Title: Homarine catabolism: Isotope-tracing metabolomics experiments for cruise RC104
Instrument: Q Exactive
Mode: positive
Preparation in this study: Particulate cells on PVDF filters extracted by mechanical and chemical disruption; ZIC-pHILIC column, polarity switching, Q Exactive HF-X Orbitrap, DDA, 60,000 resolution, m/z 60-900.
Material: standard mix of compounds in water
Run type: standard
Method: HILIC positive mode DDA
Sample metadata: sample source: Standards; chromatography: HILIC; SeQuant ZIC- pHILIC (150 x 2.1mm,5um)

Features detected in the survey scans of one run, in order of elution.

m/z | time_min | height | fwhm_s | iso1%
397.971 | 13.17 | 1.2e4 | 17 | -
355.995 | 13.17 | 1.0e4 | 10 | -
326.009 | 13.17 | 8.8e3 | 16 | -
83.038 | 13.17 | 7.6e3 | 13 | -
315.092 | 13.17 | 7.6e3 | 10 | -
123.066 | 13.17 | 7.2e3 | 23 | -
87.056 | 13.17 | 7.0e3 | 8 | -
230.248 | 13.17 | 6.8e3 | 6 | -
156.983 | 13.20 | 2.6e4 | 20 | -
182.034 | 13.20 | 2.1e4 | 70 | -
184.029 | 13.20 | 1.9e4 | 36 | -
115.964 | 13.20 | 1.0e4 | 54 | -
129.102 | 13.20 | 9.8e3 | 15 | -
179.054 | 13.20 | 8.4e3 | 19 | -
234.134 | 13.20 | 7.8e3 | 11 | -
498.915 | 13.20 | 7.4e3 | 25 | -
351.176 | 13.22 | 2.4e4 | 14 | -
293.123 | 13.22 | 1.7e4 | 14 | -
139.050 | 13.22 | 7.0e3 | 26 | -
184.057 | 13.24 | 1.2e4 | 80 | -
406.917 | 13.24 | 1.1e4 | 43 | -
211.108 | 13.24 | 9.0e3 | 29 | -
83.086 | 13.24 | 8.5e3 | 93 | -
84.045 | 13.24 | 8.4e3 | 28 | -
161.999 | 13.24 | 7.9e3 | 15 | -
178.123 | 13.24 | 7.2e3 | 16 | -
223.987 | 13.27 | 2.9e4 | 95 | -
190.956 | 13.27 | 2.4e4 | 99 | -
352.980 | 13.27 | 1.5e4 | 50 | -
137.980 | 13.27 | 1.4e4 | 76 | -
558.917 | 13.27 | 1.1e4 | 15 | -
223.050 | 13.27 | 1.0e4 | 215 | -
186.185 | 13.27 | 8.1e3 | 18 | -
253.952 | 13.27 | 8.0e3 | 18 | -
260.124 | 13.27 | 8.0e3 | 10 | -
308.990 | 13.27 | 7.2e3 | 10 | -
160.097 | 13.27 | 7.0e3 | 14 | -
126.035 | 13.27 | 7.0e3 | 21 | -
396.970 | 13.29 | 2.4e4 | 91 | -
237.001 | 13.29 | 1.9e4 | 76 | -
368.958 | 13.29 | 1.3e4 | 93 | -
115.557 | 13.29 | 1.2e4 | 10 | -
438.998 | 13.29 | 1.1e4 | 24 | -
115.059 | 13.29 | 1.1e4 | 50 | -
181.994 | 13.29 | 8.7e3 | 25 | -
123.015 | 13.29 | 7.4e3 | 44 | -
112.088 | 13.29 | 7.2e3 | 13 | -
142.048 | 13.31 | 1.1e4 | 18 | -
245.969 | 13.31 | 9.3e3 | 10 | -
439.994 | 13.31 | 8.7e3 | 21 | -
242.996 | 13.31 | 8.3e3 | 31 | -
103.087 | 13.31 | 7.8e3 | 35 | -
311.955 | 13.31 | 7.4e3 | 11 | -
346.950 | 13.33 | 2.1e4 | 97 | -
414.980 | 13.33 | 1.4e4 | 87 | -
345.916 | 13.33 | 1.2e4 | 93 | -
409.984 | 13.33 | 8.8e3 | 23 | -
495.883 | 13.33 | 7.8e3 | 52 | -
99.971 | 13.33 | 7.4e3 | 12 | -
289.958 | 13.33 | 7.1e3 | 27 | -
252.931 | 13.33 | 7.0e3 | 14 | -
239.985 | 13.36 | 2.8e4 | 94 | -
215.089 | 13.36 | 1.9e4 | 26 | -
412.947 | 13.36 | 1.9e4 | 93 | -
307.956 | 13.36 | 1.5e4 | 25 | -
501.914 | 13.36 | 1.2e4 | 76 | -
142.002 | 13.36 | 1.1e4 | 100 | -
273.940 | 13.36 | 9.7e3 | 22 | -
109.076 | 13.36 | 9.5e3 | 79 | -
361.919 | 13.36 | 8.7e3 | 21 | -
436.342 | 13.36 | 8.2e3 | 46 | -
165.030 | 13.36 | 8.1e3 | 17 | -
229.950 | 13.38 | 2.0e4 | 95 | -
523.896 | 13.38 | 1.7e4 | 29 | -
132.966 | 13.38 | 1.4e4 | 30 | -
329.084 | 13.38 | 1.4e4 | 11 | -
188.923 | 13.38 | 1.2e4 | 91 | -
160.012 | 13.38 | 1.1e4 | 53 | -
77.039 | 13.38 | 1.0e4 | 21 | -
165.147 | 13.38 | 1.0e4 | 13 | -
115.060 | 13.38 | 9.3e3 | 12 | -
221.987 | 13.38 | 9.2e3 | 15 | -
123.066 | 13.38 | 7.9e3 | 47 | -
206.074 | 13.38 | 7.7e3 | 9 | -
220.919 | 13.40 | 1.9e4 | 37 | -
512.895 | 13.40 | 1.5e4 | 41 | -
370.098 | 13.40 | 1.4e4 | 12 | -
206.934 | 13.40 | 1.3e4 | 72 | -
219.047 | 13.40 | 1.0e4 | 32 | -
98.080 | 13.40 | 8.7e3 | 31 | -
294.979 | 13.40 | 8.7e3 | 18 | -
254.999 | 13.43 | 1.4e4 | 94 | -
311.966 | 13.43 | 1.4e4 | 61 | -
418.952 | 13.43 | 1.1e4 | 26 | -
259.008 | 13.43 | 8.6e3 | 22 | -
240.986 | 13.43 | 7.6e3 | 33 | -
192.954 | 13.43 | 6.9e3 | 22 | -
238.988 | 13.45 | 2.8e4 | 94 | -
256.976 | 13.45 | 1.3e4 | 98 | -
303.959 | 13.45 | 1.3e4 | 83 | -
